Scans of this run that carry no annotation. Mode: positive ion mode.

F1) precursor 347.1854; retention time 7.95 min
145.0345 0.043 | 186.1041 0.142 | 187.0757 0.679 | 199.0762 0.067 | 213.0916 0.082 | 219.1019 0.574 |
269.1545 0.143 | 315.1589 1.000 | 329.1753 0.104 | 347.1830 0.522

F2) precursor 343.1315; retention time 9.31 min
77.0058 0.057 | 81.0702 0.051 | 95.0162 0.121 | 95.0859 0.053 | 162.8750 0.043 | 218.9398 0.106 |
227.8684 0.051 | 303.3334 0.059 | 340.9336 0.046 | 343.1318 1.000

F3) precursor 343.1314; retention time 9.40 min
77.0060 0.132 | 81.0707 0.061 | 95.0164 0.196 | 142.9242 0.049 | 175.2268 0.045 | 218.9228 0.142 |
218.9455 0.084 | 303.3364 0.070 | 325.2560 0.057 | 343.1317 1.000

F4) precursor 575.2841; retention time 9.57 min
63.9189 0.049 | 63.9221 0.038 | 89.1232 0.034 | 142.9389 0.061 | 217.0446 0.231 | 303.3151 0.053 |
363.6871 0.032 | 455.3344 0.191 | 495.3177 0.044 | 575.2828 1.000

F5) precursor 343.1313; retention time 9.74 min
65.9880 0.050 | 80.0520 0.049 | 81.0702 0.062 | 95.0164 0.075 | 164.8364 0.048 | 169.1005 0.062 |
183.1192 0.058 | 297.2201 0.103 | 303.3275 0.119 | 343.1316 1.000

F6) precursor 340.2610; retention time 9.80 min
57.0706 0.123 | 74.0970 1.000 | 98.9846 0.457 | 155.0468 0.044 | 211.1102 0.015

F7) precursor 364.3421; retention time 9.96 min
52.9736 0.047 | 57.0707 0.111 | 60.0335 0.048 | 74.0971 1.000 | 216.2247 0.045

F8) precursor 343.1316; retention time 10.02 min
57.9608 0.059 | 74.0973 0.059 | 95.0861 0.082 | 218.9380 0.148 | 218.9631 0.101 | 303.3102 0.063 |
343.1315 1.000

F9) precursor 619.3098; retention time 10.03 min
142.9395 0.027 | 203.8232 0.027 | 216.7817 0.130 | 216.8073 0.047 | 259.8340 0.026 | 347.0192 0.028 |
436.3109 0.030 | 499.3614 0.162 | 511.9850 0.033 | 619.3095 1.000

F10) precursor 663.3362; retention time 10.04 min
60.9808 0.025 | 303.3409 0.031 | 526.9331 0.030 | 543.3851 0.234 | 557.4687 0.028 | 663.3360 1.000

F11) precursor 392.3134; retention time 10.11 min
74.0971 0.033 | 167.8651 0.018 | 250.1768 0.170 | 264.1931 0.231 | 280.3155 0.021 | 392.3137 1.000

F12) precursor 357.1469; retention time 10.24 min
60.8894 0.056 | 242.2674 0.061 | 357.1476 1.000

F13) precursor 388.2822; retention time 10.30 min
74.0971 0.182 | 89.0601 0.104 | 170.8263 0.060 | 184.8887 0.095 | 213.8921 0.057 | 273.9181 0.059 |
303.3081 0.107 | 303.3421 0.087 | 334.2185 0.061 | 388.2835 1.000

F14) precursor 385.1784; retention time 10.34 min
53.9347 0.068 | 91.1275 0.063 | 138.9718 0.060 | 145.9667 0.056 | 218.0455 0.184 | 218.0714 0.086 |
301.3358 0.056 | 303.3319 0.089 | 349.2344 0.214 | 385.1787 1.000

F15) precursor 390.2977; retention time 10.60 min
74.0971 0.197 | 123.9983 0.030 | 200.2152 0.031 | 220.1316 0.039 | 303.3380 0.056 | 331.2592 0.050 |
390.2987 1.000

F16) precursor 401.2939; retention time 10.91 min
57.0707 0.052 | 74.0971 1.000 | 126.9375 0.035 | 183.1629 0.103 | 303.3142 0.057 | 375.8157 0.041

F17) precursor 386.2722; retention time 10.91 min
57.0707 0.169 | 74.0971 1.000 | 216.9068 0.113 | 303.3386 0.029

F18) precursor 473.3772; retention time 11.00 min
57.0706 0.071 | 74.0971 1.000 | 217.8788 0.272

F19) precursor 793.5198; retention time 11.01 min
74.0970 0.537 | 104.9620 0.039 | 131.9585 0.042 | 217.1661 0.166 | 217.1916 0.070 | 335.1649 1.000 |
353.1782 0.085 | 376.1903 0.153

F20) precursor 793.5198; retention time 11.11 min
74.0970 0.593 | 81.9172 0.048 | 158.9893 0.044 | 335.1650 1.000 | 366.4404 0.046 | 376.1918 0.177

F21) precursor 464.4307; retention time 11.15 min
57.0706 0.103 | 59.8979 0.025 | 74.0970 1.000 | 216.7799 0.043 | 216.8052 0.146 | 222.7696 0.026 |
303.3284 0.054 | 311.2538 0.032

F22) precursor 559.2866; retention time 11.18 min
57.0706 0.113 | 74.0970 1.000 | 112.9132 0.034 | 216.7710 0.320 | 303.3404 0.052 | 316.8770 0.039 |
333.1622 0.037 | 346.7672 0.036

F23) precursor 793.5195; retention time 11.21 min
74.0970 0.455 | 303.3367 0.055 | 335.1650 1.000 | 353.1740 0.062 | 376.1918 0.119

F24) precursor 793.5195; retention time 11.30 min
57.0707 0.038 | 74.0969 0.448 | 114.8672 0.043 | 293.1985 0.044 | 335.1648 1.000 | 353.1717 0.054 |
376.1926 0.147 | 485.4575 0.038 | 655.9514 0.042

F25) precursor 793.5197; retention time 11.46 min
74.0972 0.458 | 112.1023 0.049 | 178.8833 0.057 | 268.8018 0.046 | 335.1647 1.000 | 376.1918 0.184 |
458.1327 0.051 | 460.8200 0.051 | 564.5896 0.053

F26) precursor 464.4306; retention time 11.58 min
57.0706 0.121 | 74.0970 1.000 | 120.8501 0.052 | 175.0750 0.050 | 276.0488 0.060 | 321.2215 0.049

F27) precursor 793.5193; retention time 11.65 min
74.0971 0.303 | 96.0785 0.028 | 100.8810 0.027 | 224.2148 0.030 | 335.1187 0.055 | 335.1648 1.000 |
335.1999 0.023 | 353.1796 0.034 | 376.1907 0.119 | 442.4682 0.030

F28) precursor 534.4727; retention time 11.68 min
57.0706 0.109 | 74.0971 1.000 | 76.9728 0.047 | 217.1772 0.318 | 303.3323 0.088 | 433.6748 0.048

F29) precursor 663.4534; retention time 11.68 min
55.0285 0.037 | 57.0706 0.217 | 303.3144 0.037 | 327.0779 0.373 | 383.1409 0.532 | 439.2035 0.657 |
495.1826 0.043 | 495.2657 1.000 | 551.3263 0.313 | 607.3895 0.089

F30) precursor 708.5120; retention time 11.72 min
57.0706 0.170 | 74.0969 0.034 | 327.0765 0.187 | 383.1404 0.366 | 439.2037 0.557 | 495.1829 0.047 |
495.2656 1.000 | 551.3289 0.591 | 607.3909 0.294 | 663.4490 0.103

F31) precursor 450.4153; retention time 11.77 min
57.0706 0.124 | 74.0970 1.000 | 129.9877 0.058 | 218.0247 0.163 | 254.0521 0.043 | 278.8268 0.053 |
303.3139 0.055

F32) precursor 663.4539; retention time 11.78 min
55.0281 0.036 | 57.0706 0.212 | 217.1819 0.043 | 251.0463 0.026 | 327.0778 0.337 | 383.1407 0.448 |
439.2033 0.604 | 495.2660 1.000 | 551.3282 0.403 | 607.3895 0.095

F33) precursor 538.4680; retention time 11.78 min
57.0705 0.109 | 74.0971 1.000 | 303.3172 0.118 | 510.2428 0.063

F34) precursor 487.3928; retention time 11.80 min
57.0706 0.095 | 74.0970 1.000 | 303.3153 0.031 | 303.3501 0.034

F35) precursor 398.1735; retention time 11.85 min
74.0971 0.123 | 332.3205 0.071 | 357.1474 1.000 | 378.3044 0.062

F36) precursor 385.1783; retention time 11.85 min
74.0972 0.041 | 143.8286 0.035 | 174.0755 0.038 | 217.2347 0.212 | 303.3164 0.052 | 303.3496 0.036 |
385.1787 1.000

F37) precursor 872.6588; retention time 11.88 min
74.0970 1.000 | 145.0119 0.025 | 145.1738 0.026 | 191.1439 0.025 | 207.1581 0.025 | 533.2552 0.064 |
534.2602 0.132 | 593.2710 0.113 | 594.2741 0.089 | 712.9143 0.036

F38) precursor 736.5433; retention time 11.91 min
57.0706 0.137 | 74.0970 1.000 | 220.2016 0.031 | 327.0772 0.029 | 357.1454 0.045 | 383.1385 0.032 |
439.2026 0.061 | 495.2682 0.119 | 551.3270 0.053 | 607.3915 0.030

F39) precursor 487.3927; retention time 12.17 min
50.0524 0.097 | 74.0972 1.000 | 107.1356 0.107 | 299.0227 0.098 | 303.3427 0.113 | 380.1372 0.093

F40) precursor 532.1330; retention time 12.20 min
62.9822 0.034 | 73.0290 0.046 | 74.0968 0.164 | 129.9875 0.043 | 350.6927 0.036 | 357.1469 1.000 |
398.1721 0.060 | 402.8340 0.039

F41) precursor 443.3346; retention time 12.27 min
161.1462 0.029 | 171.0137 0.044 | 185.0304 0.132 | 217.7949 0.159 | 303.3228 0.048 | 443.3365 1.000

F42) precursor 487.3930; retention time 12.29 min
74.0970 1.000 | 216.9761 0.318 | 217.0031 0.384 | 229.7700 0.115 | 302.0161 0.095 | 303.3257 0.236

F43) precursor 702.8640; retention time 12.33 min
54.9079 0.045 | 89.0603 0.076 | 90.9771 0.591 | 133.0858 0.057 | 158.9640 0.543 | 168.1643 0.059 |
226.9516 1.000 | 314.2480 0.049 | 505.8896 0.054 | 682.4083 0.068

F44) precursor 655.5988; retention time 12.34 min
57.0706 0.140 | 74.0970 1.000 | 79.0502 0.041 | 90.0554 0.117

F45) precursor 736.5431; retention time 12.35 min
57.0706 0.145 | 64.9777 0.071 | 74.0970 1.000 | 89.8621 0.056 | 161.1570 0.060 | 176.9741 0.066 |
357.1464 0.257 | 412.9581 0.065 | 495.2656 0.092 | 555.7889 0.071

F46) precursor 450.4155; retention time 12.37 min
57.0705 0.072 | 70.8847 0.053 | 74.0970 1.000 | 129.9878 0.054 | 216.7669 0.459 | 243.2629 0.055 |
303.3277 0.143 | 440.9170 0.068

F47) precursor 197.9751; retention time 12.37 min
62.9824 1.000 | 85.9983 0.113 | 90.9770 0.097 | 99.1150 0.037 | 129.9878 0.669 | 142.1592 0.394

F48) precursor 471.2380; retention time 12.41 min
51.0030 0.038 | 90.9774 0.082 | 129.9876 0.164 | 130.9914 0.094 | 142.9384 0.348 | 391.2845 0.041 |
471.2348 1.000

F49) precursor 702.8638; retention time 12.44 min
64.9781 0.043 | 90.9772 0.684 | 129.9880 0.037 | 134.0088 0.035 | 158.9643 0.598 | 226.9516 1.000 |
303.3141 0.055 | 303.3492 0.053 | 530.8704 0.046 | 575.1312 0.037

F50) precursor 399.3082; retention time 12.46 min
191.1891 0.054 | 358.1510 0.102 | 399.3096 1.000

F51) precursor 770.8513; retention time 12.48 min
74.0966 0.057 | 90.9772 0.598 | 142.9212 0.047 | 158.9642 0.568 | 163.1977 0.047 | 226.9517 1.000 |
294.9395 0.066 | 362.9276 0.073

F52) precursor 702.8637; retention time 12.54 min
51.9080 0.028 | 89.0602 0.045 | 90.9772 0.817 | 129.9885 0.036 | 158.9642 0.625 | 226.9517 1.000 |
303.3396 0.074

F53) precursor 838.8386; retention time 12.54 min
74.0967 0.076 | 90.9771 0.549 | 129.9861 0.048 | 158.9638 0.429 | 226.9514 1.000 | 303.3243 0.084 |
362.9250 0.184 | 430.1914 0.057 | 430.9138 0.049 | 759.4313 0.055

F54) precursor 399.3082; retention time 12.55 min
71.9700 0.066 | 74.0971 0.071 | 138.9263 0.057 | 164.0922 0.051 | 289.8974 0.053 | 303.3310 0.069 |
358.1476 0.088 | 399.3088 1.000

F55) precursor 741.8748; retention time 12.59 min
62.9824 0.106 | 90.9772 0.700 | 129.9876 0.871 | 158.9641 0.380 | 197.9749 0.140 | 198.9581 0.072 |
219.7915 0.120 | 219.8163 0.106 | 226.9518 0.646 | 265.9625 1.000

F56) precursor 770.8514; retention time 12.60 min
74.0968 0.052 | 90.9772 0.597 | 158.9646 0.514 | 194.1437 0.037 | 220.0162 0.038 | 226.9518 1.000 |
294.9432 0.046 | 362.9264 0.100 | 371.1621 0.105 | 766.3755 0.046

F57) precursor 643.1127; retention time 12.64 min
90.9774 0.104 | 217.1120 0.040 | 217.1370 0.142 | 295.8101 0.024 | 303.3283 0.047 | 371.1628 1.000 |
371.2165 0.042 | 412.1889 0.069 | 439.1514 0.105 | 453.0673 0.025

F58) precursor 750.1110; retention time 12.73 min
74.0968 0.075 | 90.9769 0.056 | 129.9872 0.092 | 371.1630 1.000 | 439.1525 0.151 | 478.1618 0.108 |
501.1351 0.037

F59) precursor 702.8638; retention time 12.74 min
70.0038 0.038 | 89.8770 0.039 | 90.9772 0.596 | 137.9456 0.040 | 158.9643 0.568 | 226.9514 1.000 |
477.9666 0.039

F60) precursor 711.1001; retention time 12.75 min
90.9770 0.060 | 158.9496 0.015 | 158.9641 0.022 | 216.7689 0.119 | 259.7449 0.017 | 303.3169 0.035 |
371.1628 1.000 | 412.1889 0.041 | 439.1506 0.243 | 507.1421 0.026

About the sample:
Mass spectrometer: Q Exactive HF
Run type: blank
Project: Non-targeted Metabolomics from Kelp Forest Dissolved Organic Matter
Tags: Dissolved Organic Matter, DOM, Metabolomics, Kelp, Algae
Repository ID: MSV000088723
